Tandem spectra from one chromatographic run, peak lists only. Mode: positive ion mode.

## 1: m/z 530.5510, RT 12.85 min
m/e = 123.0411 123.0822 158.9626 175.0762 203.0230 226.9500 239.0532 252.1213 261.0746 261.1842 289.1387 301.1436 317.1762 333.2759 345.2459 347.2442 369.3646 387.2448 388.1776 393.1383 459.3876 469.3848 471.3749 474.3756 513.2460 527.3394 527.4451 527.5061 528.3976 528.5552 528.8427
int = 390 356 534 486 328 999 493 308 335 328 609 322 308 465 376 328 452 315 322 342 335 452 650 349 308 500 431 376 335 418 322

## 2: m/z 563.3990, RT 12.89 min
m/e = 158.9641 161.0845 163.0749 226.9506 227.0296 245.1774 254.2781 257.1440 265.1689 268.0972 282.3163 283.3181 284.2905 299.1175 334.2182 337.2012 347.2822 362.3686 362.9258 394.4074 405.2624 417.2536 417.3373 447.2444 489.4549 495.3246 502.4687 507.5659 510.5669 516.3381 560.3980 560.5192 561.3505 561.3840 561.4213 561.4609
int = 303 61 59 999 61 68 60 65 77 60 180 65 108 61 64 62 61 65 60 70 60 90 68 90 64 60 59 60 90 61 60 96 181 141 85 104

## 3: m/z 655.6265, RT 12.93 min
m/e = 123.0419 123.0838 142.1247 183.0531 211.1286 217.0373 226.9466 234.1245 238.1495 251.1206 299.0643 310.0469 334.9373 361.1591 362.9210 366.1464 386.1834 401.3490 415.3452 421.2232 434.8903 457.1501 473.3180 492.5352 500.4960 530.4808 543.4500 547.3126 551.6141 574.3808 585.5492 648.3335 653.4064 653.4442 653.5214 653.5709
int = 244 244 228 293 255 250 369 266 255 250 298 239 282 239 288 233 266 298 250 233 282 255 233 364 239 244 239 255 244 266 244 239 440 440 342 999

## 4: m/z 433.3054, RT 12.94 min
m/e = 113.0871 116.0612 123.0419 125.0200 139.0779 153.0817 158.9634 179.1000 193.0860 212.9981 217.1106 221.1234 226.9493 231.0981 267.1255 277.1659 278.0447 279.1111 292.2301 319.1797 373.1530 374.3112 375.2976 389.2408 389.3070 392.2382 397.7207 406.2083 415.2560 416.2797 430.2043 431.1416 431.2581 431.3049 431.3460 431.4396
int = 195 186 235 222 209 200 533 186 204 209 191 218 360 191 218 209 222 195 258 364 222 182 191 191 204 191 244 213 200 182 182 195 999 373 355 195

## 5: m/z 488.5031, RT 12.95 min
m/e = 130.1591 159.9650 162.9468 191.0681 195.1004 209.0730 217.1707 226.9473 233.1130 235.1340 251.1664 261.0980 267.1241 319.2423 322.2115 327.2832 334.2223 337.2200 361.1577 364.2166 369.1905 389.2632 401.3038 402.3012 403.3079 418.2899 420.2094 427.3517 431.3267 445.3864 454.3529 485.4035 486.2903 486.3563 486.3739
int = 495 515 474 576 515 474 424 757 484 434 414 424 515 495 464 414 484 515 505 434 444 434 464 535 454 434 484 999 777 525 444 484 484 676 666

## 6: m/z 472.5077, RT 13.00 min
m/e = 107.0889 113.1306 116.0537 128.1418 128.9497 161.1104 163.0794 163.1073 172.1158 185.0449 245.0756 261.1438 285.1750 303.1772 315.1664 317.1662 320.1863 325.1237 332.2612 339.1536 353.1955 356.1755 363.1928 373.2681 375.2974 378.2142 387.3275 389.2243 403.3268 413.2485 415.3694 417.3773 469.2643 469.3785
int = 714 824 650 793 761 793 634 603 999 714 650 682 745 682 650 603 714 777 587 729 618 841 714 714 603 777 587 666 634 935 682 682 793 935

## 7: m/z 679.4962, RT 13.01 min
m/e = 117.9569 123.0784 134.9995 175.9512 191.1264 217.0394 223.1308 256.2650 283.1652 287.1413 309.1603 336.1801 337.2064 339.0473 352.2311 355.0533 362.9434 390.3206 391.2177 403.2851 407.2559 420.3331 443.2019 473.3433 475.2115 481.2136 483.2548 495.2735 551.3253 607.3868 614.5722 655.7702 663.5091 664.4462 676.7586 677.4547
int = 277 388 327 321 296 259 277 265 259 253 284 259 271 265 284 351 302 265 265 284 271 345 284 271 265 265 265 376 450 450 259 419 290 333 277 999

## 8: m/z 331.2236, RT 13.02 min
m/e = 95.0485 165.9028 173.1246 185.9912 212.1036 215.1290 233.0683 240.2657 245.1069 257.1134 260.1190 261.1408 263.1161 268.1279 273.1639 287.7928 314.2559 328.3006 329.1414 329.1992
int = 759 629 610 389 943 999 869 777 333 573 629 666 666 647 555 481 666 721 703 610

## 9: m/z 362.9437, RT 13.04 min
m/e = 137.0912 158.9638 180.9856 185.8337 190.9944 223.0892 226.0839 226.9510 229.0444 234.1238 249.1074 253.2344 261.0249 261.1921 263.1096 275.2236 287.1177 289.2227 293.1830 295.1766 303.2327 305.1683 305.2084 317.2549 321.2415 330.3268 333.1798 345.1477 360.2251 360.6999 361.1132 361.1462 361.2137 361.2299 361.2705 361.3373
int = 163 972 146 136 207 129 146 455 133 150 156 143 133 184 139 129 129 177 129 146 133 184 133 150 136 173 197 163 139 156 133 262 377 588 999 163

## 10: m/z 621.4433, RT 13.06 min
m/e = 109.1005 125.1361 153.0561 177.1069 178.0910 193.0741 218.0993 226.9476 245.1068 255.1129 266.1109 282.3154 284.9264 285.3297 295.1493 297.2972 337.2357 340.3533 357.1976 366.9235 377.8737 380.2569 382.1961 409.2039 418.2058 503.4396 508.5620 520.5803 522.5848 542.6389 553.2897 567.4383 617.9372 618.3954 619.3896 619.4844
int = 347 347 379 339 347 363 339 621 387 371 347 330 355 330 330 363 371 491 347 419 387 355 403 355 419 363 862 999 347 379 572 339 403 540 677 371

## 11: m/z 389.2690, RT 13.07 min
m/e = 90.0739 107.0827 120.9851 137.0515 155.1066 165.0858 171.0174 174.1289 177.0882 182.9255 188.9888 199.0855 201.9999 207.1357 249.1083 251.0440 264.1564 265.1505 279.1469 295.1935 298.2689 301.1599 303.2117 313.1860 317.2405 319.2146 323.1383 329.2205 345.2691 351.8873 360.2513 373.2294 376.3698 387.1770 387.2301 387.2859
int = 525 704 410 589 500 410 500 563 563 410 423 461 525 487 589 487 487 435 602 461 935 435 474 602 410 448 538 512 487 512 410 640 512 576 999 487

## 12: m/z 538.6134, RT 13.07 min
m/e = 121.1034 139.1073 158.9601 193.0858 198.9928 217.0099 220.1792 225.0837 226.9472 230.9200 235.1313 249.1742 254.3005 256.2611 269.3044 270.3135 270.9738 282.3171 284.2939 285.3328 294.9371 337.1952 338.1901 360.9921 402.1545 405.1817 408.2323 469.3114 494.3214 495.2422 495.2733 508.5494 535.9548 536.2820 536.3478 536.6060
int = 192 213 263 226 180 176 213 205 385 217 184 201 226 460 188 197 192 176 410 276 188 217 247 217 184 234 192 255 209 288 251 284 188 192 184 999

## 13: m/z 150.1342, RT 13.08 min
m/e = 107.0797 108.0467 108.0757 117.0572 118.0585 119.0728 120.0812 121.0762 122.1042 133.0707 134.0954 135.0804 135.1046 136.1075
int = 337 188 208 311 234 234 999 279 240 415 584 272 500 285

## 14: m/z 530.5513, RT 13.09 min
m/e = 123.0429 123.1201 144.9827 165.8717 175.0360 181.0914 193.0853 226.9497 241.1155 261.1098 261.1443 263.1156 263.2157 265.9644 291.2160 318.8055 329.1985 331.2167 349.1630 359.1789 373.3445 402.3098 444.3837 445.4039 461.2783 466.2546 498.3073 499.3052 500.3131 510.2408 513.3432 527.4347 528.5377
int = 999 528 550 494 449 572 494 516 539 572 886 438 640 483 471 449 449 494 494 505 438 550 494 460 550 516 629 494 471 471 606 561 561

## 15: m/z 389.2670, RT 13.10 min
m/e = 92.0587 100.1087 109.1023 125.0468 126.0169 127.1186 165.0882 175.0650 177.0854 179.9869 182.0945 183.0196 184.9770 189.0790 191.1042 211.8452 215.0672 231.8540 237.1543 261.1145 275.1010 299.0529 301.1320 306.2133 317.2083 329.6537 331.1529 332.2027 333.2083 335.1294 345.1948 365.0495 367.2051 386.2804 387.1571 387.2318
int = 461 648 593 362 395 395 439 538 406 999 406 373 406 472 395 450 494 384 362 483 395 417 362 362 516 450 582 483 406 450 593 703 461 417 516 439

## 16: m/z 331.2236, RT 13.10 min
m/e = 123.0782 149.0977 177.9128 185.8361 199.0993 218.1548 224.1216 229.1133 262.1383 263.1447 264.1400 265.1049 271.1309 271.1538 283.1514 283.2720 285.1477 316.2625 329.1985
int = 462 362 362 537 387 449 449 250 587 487 487 412 387 300 362 237 736 325 999

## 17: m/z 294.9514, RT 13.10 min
m/e = 48.9274 90.9755 107.0435 111.0778 123.0398 137.0933 158.9639 159.9678 160.1340 161.1405 165.0831 179.1068 181.0887 193.1208 195.0952 203.1357 217.1300 221.1192 223.1037 224.1037 226.9461 227.9669 235.1207 236.1347 237.1014 237.1512 239.0584 275.1472 276.1551 293.1329 293.1708
int = 147 139 174 163 147 71 999 174 166 55 99 139 139 147 159 123 155 123 147 127 151 198 174 139 293 127 119 123 135 258 274

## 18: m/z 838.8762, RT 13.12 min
m/e = 99.0834 123.0800 175.1303 176.1432 226.9486 243.9236 294.9406 329.1686 331.1432 331.2180 333.1949 333.2782 334.1320 335.1496 335.1750 335.2151 362.9250 364.9344 409.2388 430.2107 430.9124 431.9126 432.9075 449.9423 457.9656 497.1113 498.9076 499.8947 500.8950 561.9681 566.8884 567.8871 570.8802 573.0441 603.1119 836.6609
int = 82 79 75 75 999 73 264 91 77 108 143 145 73 72 73 191 948 124 122 75 994 135 130 77 86 82 182 121 82 73 241 72 80 98 89 77

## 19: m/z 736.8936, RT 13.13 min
m/e = 117.0912 158.9677 181.0828 211.0342 226.9502 230.2488 235.1379 253.0674 268.9550 271.0907 294.9325 299.0520 325.2084 327.0847 362.9240 376.9401 383.1992 383.2496 391.2357 430.9151 445.3690 461.9739 463.2454 498.8986 522.5642 566.8770 573.3682 577.3450 599.0958 603.4101 692.8213 702.8490 703.8914 718.4684 733.5089 735.0050
int = 160 306 140 160 999 270 133 253 153 140 250 176 206 163 410 140 137 163 173 400 140 196 137 156 153 160 163 156 133 156 223 290 140 140 236 183

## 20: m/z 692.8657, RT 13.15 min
m/e = 158.9618 170.9589 181.1331 185.1116 186.1416 187.0933 193.1168 200.9503 216.9178 226.9504 230.1403 256.9421 257.0694 284.9094 286.9098 305.1464 309.1264 336.9166 338.9640 350.3854 352.8961 352.9282 359.9352 362.9237 362.9775 368.9134 406.9555 409.1950 420.8634 430.8984 433.1950 434.8729 502.8767 565.4441 657.4634 662.8791
int = 150 175 172 261 179 165 175 165 369 999 150 154 165 297 179 183 161 158 150 165 383 211 172 308 193 190 158 150 175 211 183 158 380 175 179 150

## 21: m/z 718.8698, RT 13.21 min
m/e = 106.9483 144.0776 158.9617 161.0867 174.9352 181.0798 209.0810 226.9486 235.1284 238.9035 242.9249 243.9252 244.9152 258.8956 294.9355 306.8496 308.8947 310.9138 311.9224 348.8603 363.2020 364.9224 378.8822 378.9259 379.8976 380.8914 397.8651 430.9245 446.8927 451.2048 466.8458 502.8695 550.8217 607.1454 714.8228 715.4882
int = 120 120 185 124 228 130 146 999 143 150 677 127 133 130 247 130 143 143 130 120 163 133 228 146 153 137 124 140 143 133 143 133 153 124 130 137

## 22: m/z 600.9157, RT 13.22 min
m/e = 120.9823 158.9624 174.9378 220.9229 226.9523 238.1719 242.9289 246.9472 248.9216 262.9337 291.1433 305.1262 325.1648 327.1130 344.2177 362.9176 363.2248 377.2565 379.1531 382.8750 389.2417 394.8773 397.8293 435.2738 442.7511 469.3477 480.7263 481.3025 533.3011 554.7338 558.3541 574.2684 598.3684 598.3873 599.2879 599.3292
int = 338 388 316 266 999 259 251 273 323 316 338 288 352 273 280 410 446 345 259 388 295 295 280 280 266 424 331 266 288 288 259 266 331 295 367 280

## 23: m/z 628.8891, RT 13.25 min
m/e = 90.9747 123.1040 164.0812 183.1667 187.0934 215.2704 219.1630 220.9331 228.8801 229.0728 238.9525 245.0739 262.9269 282.9020 282.9322 288.9214 300.9128 309.1162 313.2029 348.8561 354.8820 373.2462 376.2709 380.8987 389.2530 416.3650 417.3590 423.8509 501.0941 515.3762 520.5764 566.2401 569.4272 608.6611 626.5069 627.3074
int = 328 320 336 389 320 404 343 282 328 267 336 336 305 297 282 999 282 275 267 267 267 397 282 290 359 404 381 259 290 343 297 328 267 267 336 313

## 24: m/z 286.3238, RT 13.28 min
m/e = 86.9243 97.9652 109.0250 120.0778 129.9773 138.0313 139.0481 140.8966 143.8772 145.8920 147.0289 158.9308 186.9244 189.8757 190.9193 192.9017 194.8972 197.0818 202.1378 205.0487 209.0554 214.9138 219.0369 219.0908 224.1448 226.9186 227.0625 230.9994 232.9258 236.9115 238.9227 239.9602 242.1946 249.0413 252.8533 266.9383
int = 200 323 284 238 284 330 369 261 330 330 338 446 999 369 300 369 300 238 277 361 300 676 207 384 284 346 230 330 246 423 392 415 292 307 277 338

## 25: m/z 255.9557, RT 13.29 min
m/e = 110.0624 133.0977 134.9619 139.0082 139.1185 140.9127 142.9262 145.0973 158.9257 159.9900 165.9019 167.9102 170.9231 176.9428 179.0103 180.1252 181.0614 186.9241 188.9552 189.1167 192.8907 204.9262 208.9288 214.9151 215.9314 216.9622 217.1616 217.9483 220.9026 229.0764 232.9180 232.9342 233.9248 234.9579 238.1108 250.9501
int = 234 234 217 223 285 251 223 240 999 263 331 240 577 257 223 348 308 993 223 331 297 223 268 434 228 228 251 251 228 268 354 422 228 622 291 285

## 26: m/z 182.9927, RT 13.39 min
m/e = 96.9748 97.9639 98.9579 99.9451 110.0102 110.9747 112.9861 115.9631 116.9403 116.9702 118.9398 122.9563 126.9685 133.0632 134.9387 138.9625 139.9578 145.0685 148.9586 149.9026 176.9841
int = 135 999 603 432 396 243 468 369 396 369 324 387 621 306 360 432 360 378 351 243 279

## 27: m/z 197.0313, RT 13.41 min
m/e = 95.0480 96.9396 106.0324 115.9546 116.9749 119.0788 120.9606 125.0064 126.0366 137.8326 138.9583 140.9509 152.0205 154.9499 155.0565 156.9574 156.9782 157.9773 158.9745 163.0761 172.8881 174.9686
int = 342 482 430 403 456 403 333 315 456 210 307 298 342 491 350 999 342 350 324 350 324 377

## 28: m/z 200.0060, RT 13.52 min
m/e = 96.9357 97.9712 97.9889 106.9856 111.8909 114.0890 114.9538 116.9233 116.9771 117.9349 120.9496 122.9447 132.9119 138.9491 138.9637 139.9626 140.9559 141.9618 142.0662 150.9598 156.9729 157.0955 158.9684 163.9645 174.9693 176.9778 194.9891 196.1107
int = 631 508 106 336 500 303 295 328 475 352 999 647 172 344 647 434 279 254 360 205 631 205 655 385 360 778 328 279

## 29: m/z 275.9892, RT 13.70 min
m/e = 115.0091 115.9609 121.0086 121.0896 126.9587 134.9386 138.9353 138.9587 149.0168 156.9730 160.9908 162.9362 164.8958 165.0236 165.9069 166.9031 177.9067 183.9013 184.9140 184.9654 192.9043 196.1104 198.9305 199.9277 213.9265 216.9388 223.9240 224.0194 231.9257 232.9271 234.0006 234.9508 236.9326 241.8413 252.9131 252.9606
int = 233 266 360 326 253 220 373 200 306 266 333 253 173 246 220 266 240 273 380 300 213 226 593 286 173 686 173 253 200 320 246 999 220 253 173 266

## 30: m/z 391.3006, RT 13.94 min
m/e = 149.0225 149.1605 202.0757 220.8939 227.0957 228.8568 233.8702 235.0863 238.8734 243.0319 253.8642 279.1361 283.9518 288.9238 291.1508 302.8851 308.9074 313.1054 320.8908 340.3778 389.2690
int = 999 101 297 329 145 240 285 107 234 228 297 398 228 240 107 221 234 158 234 285 303

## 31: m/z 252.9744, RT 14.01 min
m/e = 110.9475 149.9125 150.9073 160.9002 160.9279 166.9651 168.9306 174.9171 177.9053 180.9142 183.9088 185.9252 191.9465 198.9262 201.9427 203.9104 216.9340 217.9324 218.9457 234.9485
int = 51 305 432 279 372 347 406 322 423 229 372 262 423 262 186 330 999 305 212 711

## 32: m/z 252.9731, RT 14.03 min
m/e = 107.0894 116.9352 121.9337 123.0792 130.0152 134.9475 138.9725 144.1133 148.9852 155.0217 156.9856 161.9015 165.9534 166.9395 168.9307 175.0122 175.1492 176.9794 178.9256 180.9227 182.8931 183.9201 185.9393 198.9390 199.9376 200.9380 205.9287 216.9314 218.9648 219.9674 233.9816 234.9537 235.9617 239.0968
int = 318 271 318 356 310 217 318 263 349 240 426 356 279 395 217 287 387 248 302 256 132 186 240 558 294 271 302 349 240 449 271 999 263 387

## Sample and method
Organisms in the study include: Acropora, Porites
Mass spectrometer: maXis
Sample: method: maXis qTOF positive mode; material: coral or algae tissue disc; setting: Starbuck island; transect sample: C; extract: 70% methanol
Dataset: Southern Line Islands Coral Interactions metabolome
